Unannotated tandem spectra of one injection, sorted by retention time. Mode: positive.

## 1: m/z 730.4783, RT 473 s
# abundant (33-100%)
730.4766
# less abundant (8-33%)
727.9997; 728.5003
# low abundance (0-8%)
89.0596; 133.0852; 177.1111; 199.1259; 221.1392; 265.1643; 719.4879

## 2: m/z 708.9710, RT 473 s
# abundant (33-100%)
708.9651
# less abundant (8-33%)
705.5037; 705.9865; 706.4916
# low abundance (0-8%)
89.0599; 133.0846; 177.1126; 221.1386; 243.1518; 706.9922

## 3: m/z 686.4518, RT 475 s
# abundant (33-100%)
686.4504
# less abundant (8-33%)
683.9730
# low abundance (0-8%)
89.0594; 133.0854; 177.1117; 199.1239; 221.1379; 243.1519; 675.4579; 684.4759

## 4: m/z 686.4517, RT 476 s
# abundant (33-100%)
686.4507
# less abundant (8-33%)
683.9719
# low abundance (0-8%)
89.0596; 133.0854; 177.1123; 199.1247; 221.1373; 675.4614; 675.9636; 684.4741

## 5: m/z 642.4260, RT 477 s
# abundant (33-100%)
642.4237
# low abundance (0-8%)
89.0593; 133.0852; 177.1121; 199.1246; 221.1382; 243.1512; 631.4324; 639.9464; 640.4486

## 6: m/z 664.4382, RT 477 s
# abundant (33-100%)
664.4379
# low abundance (0-8%)
89.0599; 133.0851; 177.1121; 221.1387; 653.4460; 653.9517; 661.4766; 661.9598; 662.4607

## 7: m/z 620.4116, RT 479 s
# abundant (33-100%)
620.4109
# low abundance (0-8%)
89.0599; 133.0853; 177.1125; 199.1255; 221.1380; 609.4208; 609.9188; 617.9355; 618.4355

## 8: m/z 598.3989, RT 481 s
# abundant (33-100%)
598.3984
# low abundance (0-8%)
89.0598; 133.0853; 177.1135; 199.1259; 221.1390; 587.4072; 587.9077; 595.9203; 596.4203

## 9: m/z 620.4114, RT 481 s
# abundant (33-100%)
620.4109
# low abundance (0-8%)
89.0594; 133.0853; 177.1126; 393.9715; 540.0076; 609.4203; 609.9218; 617.9326; 618.4377

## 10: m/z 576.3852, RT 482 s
# abundant (33-100%)
576.3849
# low abundance (0-8%)
89.0592; 133.0853; 177.1124; 210.1149; 439.2514; 565.3937; 565.8988; 573.9073; 574.4088

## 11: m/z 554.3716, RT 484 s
# abundant (33-100%)
554.3715
# low abundance (0-8%)
89.0594; 133.0853; 177.1119; 232.1308; 417.2415; 543.3845; 543.8852; 551.8922; 552.3943

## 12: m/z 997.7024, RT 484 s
# abundant (33-100%)
997.7020
# low abundance (0-8%)
993.7532; 994.7421

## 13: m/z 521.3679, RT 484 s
# abundant (33-100%)
89.0594; 133.0845; 144.0779; 166.0903; 177.1127; 188.1029; 210.1160; 395.2275
# less abundant (8-33%)
232.1301; 254.1402

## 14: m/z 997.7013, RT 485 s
# abundant (33-100%)
997.7003
# low abundance (0-8%)
133.0856; 177.1156; 993.6733; 993.7373; 994.7478; 995.6871

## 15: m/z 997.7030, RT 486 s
# abundant (33-100%)
997.7018
# low abundance (0-8%)
993.6739; 993.7474; 994.6902; 994.7437; 995.6997

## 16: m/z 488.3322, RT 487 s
# abundant (33-100%)
488.3322
# low abundance (0-8%)
87.0426; 89.0591; 133.0849; 155.0970; 177.1113; 221.1431; 233.1152; 477.3413; 477.8387

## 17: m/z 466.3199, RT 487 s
# abundant (33-100%)
466.3196
# low abundance (0-8%)
89.0592; 102.0679; 133.0868; 146.0951; 155.0997; 177.1104; 199.1232; 310.3101; 463.4248

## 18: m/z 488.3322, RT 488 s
# abundant (33-100%)
488.3311
# low abundance (0-8%)
89.0593; 133.0872; 177.1093; 210.1186; 232.1293; 233.1129; 477.3404; 477.8459; 486.3550

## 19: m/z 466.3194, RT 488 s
# abundant (33-100%)
466.3195
# less abundant (8-33%)
89.0601
# low abundance (0-8%)
133.0867; 177.1123; 180.1403; 197.1617; 221.1361; 310.3090; 311.3153; 463.4264

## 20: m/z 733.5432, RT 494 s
# abundant (33-100%)
733.5433
# low abundance (0-8%)
731.4719

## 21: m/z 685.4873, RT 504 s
# abundant (33-100%)
685.4815
# less abundant (8-33%)
355.0727
# low abundance (0-8%)
133.0821; 285.0007; 295.1702; 311.1428; 510.3863; 590.8870; 682.4921; 683.5023

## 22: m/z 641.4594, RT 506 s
# abundant (33-100%)
641.4585
# low abundance (0-8%)
111.1170; 133.0845; 155.1087; 159.1183; 246.1124; 341.3320; 526.3367; 638.4474; 639.4551

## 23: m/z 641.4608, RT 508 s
# abundant (33-100%)
641.4590
# low abundance (0-8%)
123.1183; 166.1310; 266.1805; 370.2727; 471.3324; 638.4727; 638.9160; 639.4719; 639.5754

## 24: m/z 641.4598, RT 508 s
# abundant (33-100%)
641.4586
# low abundance (0-8%)
101.0750; 115.0763; 244.1615; 411.3644; 482.3997; 623.5047; 638.4617; 639.3621; 639.4674

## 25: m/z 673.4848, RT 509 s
# abundant (33-100%)
673.4828
# less abundant (8-33%)
317.1732; 369.2301; 387.2349; 417.2260; 483.4044; 670.4676; 670.5045; 671.4537; 671.5084

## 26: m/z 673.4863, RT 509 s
# abundant (33-100%)
673.4805
# less abundant (8-33%)
317.1725; 369.2276; 653.4985; 670.4786; 670.5387; 671.0831; 671.4556
# low abundance (0-8%)
417.2368; 671.5378

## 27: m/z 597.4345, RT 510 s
# abundant (33-100%)
597.4319
# low abundance (0-8%)
117.0904; 188.1391; 282.2813; 303.2083; 341.3137; 560.4887; 579.5418; 595.4411; 595.5386

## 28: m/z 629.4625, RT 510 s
# abundant (33-100%)
629.4584
# less abundant (8-33%)
211.0943; 626.4666; 627.4180; 627.4710
# low abundance (0-8%)
198.1144; 351.3340; 403.2491; 411.3518; 425.3788

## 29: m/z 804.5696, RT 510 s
# abundant (33-100%)
101.0948; 234.1797; 273.1834; 447.2918; 505.3300; 633.4647; 679.4523; 795.5483; 801.5541; 802.5226

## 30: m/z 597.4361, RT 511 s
# abundant (33-100%)
597.4348
# low abundance (0-8%)
170.1158; 280.2636; 282.2813; 317.1756; 343.3351; 560.4865; 579.5513; 594.8840; 595.5408

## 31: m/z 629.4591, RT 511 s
# abundant (33-100%)
629.4582
# less abundant (8-33%)
337.2689; 368.3272; 411.3628; 412.3674; 626.3986; 626.4821; 627.3125; 627.4404; 627.4998

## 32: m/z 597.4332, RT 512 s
# abundant (33-100%)
597.4324
# less abundant (8-33%)
317.1711
# low abundance (0-8%)
111.1178; 167.1050; 282.2782; 345.2073; 583.4878; 595.3791; 595.4319; 595.5371

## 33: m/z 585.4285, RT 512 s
# abundant (33-100%)
186.1236; 282.1560; 411.3598; 576.9255; 582.4250; 582.7010; 582.9060; 583.4176; 583.4594; 583.8853

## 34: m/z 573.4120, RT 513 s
# abundant (33-100%)
317.1708; 319.1842; 571.4455; 573.4166
# less abundant (8-33%)
282.2769; 317.1204; 318.1740; 320.1916; 571.3909
# low abundance (0-8%)
149.1342

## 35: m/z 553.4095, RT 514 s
# abundant (33-100%)
553.4072
# low abundance (0-8%)
149.0961; 240.2042; 282.2647; 297.2102; 299.1598; 299.3112; 551.0239; 551.3683; 551.4603

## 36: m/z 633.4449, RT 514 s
# abundant (33-100%)
633.4487
# less abundant (8-33%)
211.0970; 409.1997; 630.4327; 630.4713; 631.4581
# low abundance (0-8%)
130.0946; 263.1411; 329.1730; 521.3176

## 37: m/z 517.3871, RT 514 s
# abundant (33-100%)
517.3821
# less abundant (8-33%)
139.0710; 233.1124; 234.1183; 235.1273; 255.1672; 514.4329; 514.8099; 515.3773; 515.4458

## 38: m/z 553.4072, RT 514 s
# abundant (33-100%)
553.4090
# less abundant (8-33%)
397.3436; 551.4091; 551.4432
# low abundance (0-8%)
113.0679; 131.0838; 297.2063; 506.4716; 535.4526; 551.3600

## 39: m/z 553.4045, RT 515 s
# abundant (33-100%)
553.4109
# low abundance (0-8%)
133.0957; 155.0969; 157.1135; 187.1201; 204.1868; 299.1589; 314.2007; 393.3732; 551.4319

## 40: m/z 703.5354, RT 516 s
# abundant (33-100%)
700.4914; 701.5037; 703.5325
# less abundant (8-33%)
242.1659; 445.2479; 518.3169; 603.5265; 685.4989; 700.5596; 700.5985

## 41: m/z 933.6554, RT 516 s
# abundant (33-100%)
933.6512
# less abundant (8-33%)
227.1999; 931.6155
# low abundance (0-8%)
117.0902; 251.1725; 407.9745; 517.3998; 669.4153; 765.5877; 931.6951

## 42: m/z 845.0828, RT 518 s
# abundant (33-100%)
845.0823
# less abundant (8-33%)
539.5745; 841.5895; 842.5706; 842.6034
# low abundance (0-8%)
117.0861; 449.3517; 795.5134; 842.1031; 843.0920

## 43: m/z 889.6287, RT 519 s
# abundant (33-100%)
889.6239
# less abundant (8-33%)
887.6201
# low abundance (0-8%)
226.9631; 282.2882; 619.4645; 845.4175; 853.6552; 885.6158; 885.6728; 887.5484

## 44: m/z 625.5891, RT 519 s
# abundant (33-100%)
622.0291
# less abundant (8-33%)
540.0062; 623.0311
# low abundance (0-8%)
245.9374; 246.9202; 331.9535; 351.9596; 477.9855; 558.0153; 624.0339

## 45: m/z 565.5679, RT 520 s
# abundant (33-100%)
282.2788; 310.3117; 565.5692
# less abundant (8-33%)
281.2905; 283.2779; 299.3036; 311.3094; 327.3367; 562.3973; 563.4038

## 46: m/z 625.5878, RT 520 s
# abundant (33-100%)
622.0290
# less abundant (8-33%)
540.0057; 623.0312
# low abundance (0-8%)
245.9361; 289.9421; 558.0145; 624.0377

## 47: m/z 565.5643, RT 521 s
# abundant (33-100%)
282.2773; 310.3114; 565.5701
# less abundant (8-33%)
231.0550; 281.2914; 283.2798; 299.3009; 309.3257; 311.3118; 563.4352

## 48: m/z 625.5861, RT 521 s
# abundant (33-100%)
622.0288
# less abundant (8-33%)
540.0065; 623.0330
# low abundance (0-8%)
245.9365; 247.9332; 331.9524; 475.9930; 477.9871; 558.0156; 624.0341

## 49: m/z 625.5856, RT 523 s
# abundant (33-100%)
622.0289
# less abundant (8-33%)
540.0067; 623.0324
# low abundance (0-8%)
245.9362; 393.9714; 475.9956; 477.9913; 558.0109; 624.0325

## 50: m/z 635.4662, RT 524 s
# abundant (33-100%)
617.4703; 633.4473; 635.4612
# less abundant (8-33%)
117.0924; 211.0956; 366.1714; 521.3185; 618.4647; 632.4711; 633.9427

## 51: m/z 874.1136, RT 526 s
# abundant (33-100%)
874.1017
# less abundant (8-33%)
137.0983; 454.6573; 871.5991
# low abundance (0-8%)
101.0975; 175.1321; 197.1474; 228.0316; 325.3208; 547.8892

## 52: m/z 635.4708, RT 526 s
# abundant (33-100%)
633.4500; 635.4698
# less abundant (8-33%)
130.0984; 205.1576; 211.1008; 234.8276; 282.2749; 521.3148; 617.4575; 632.4590

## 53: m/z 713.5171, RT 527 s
# abundant (33-100%)
713.5209
# low abundance (0-8%)
157.1023; 161.1357; 167.1468; 411.3702; 431.2886; 653.6780; 700.0880; 710.4949; 711.5404

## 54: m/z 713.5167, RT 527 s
# abundant (33-100%)
713.5190
# low abundance (0-8%)
93.0701; 115.0759; 173.1300; 176.1396; 177.1082; 513.3436; 710.4949; 711.4850; 711.5379

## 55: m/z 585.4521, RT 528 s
# abundant (33-100%)
411.3620; 412.3659
# less abundant (8-33%)
413.3711; 583.4519
# low abundance (0-8%)
95.0867; 186.1257; 273.1865; 380.2537; 397.3440; 585.4576

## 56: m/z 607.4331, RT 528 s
# abundant (33-100%)
605.0764; 605.4278; 607.4379
# less abundant (8-33%)
310.3071; 313.2873; 604.4628; 604.5675; 604.7389; 605.4830; 605.8314

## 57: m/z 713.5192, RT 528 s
# abundant (33-100%)
713.5187
# low abundance (0-8%)
99.0854; 275.2204; 412.3556; 513.3387; 520.8400; 709.4960; 710.4972; 711.4833; 711.5479

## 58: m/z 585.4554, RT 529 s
# abundant (33-100%)
411.3607
# less abundant (8-33%)
412.3672; 413.3599; 583.4586
# low abundance (0-8%)
101.0886; 244.1641; 248.1589; 267.1735; 282.2711; 583.4031

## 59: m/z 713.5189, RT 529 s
# abundant (33-100%)
713.5193
# low abundance (0-8%)
117.0883; 146.9966; 206.1253; 541.4218; 551.8134; 710.4813; 710.5385; 711.4769; 711.5370

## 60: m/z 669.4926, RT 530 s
# abundant (33-100%)
669.4895
# low abundance (0-8%)
89.0622; 117.0980; 225.0610; 396.3471; 499.3528; 651.4274; 666.5780; 667.4557; 667.4995
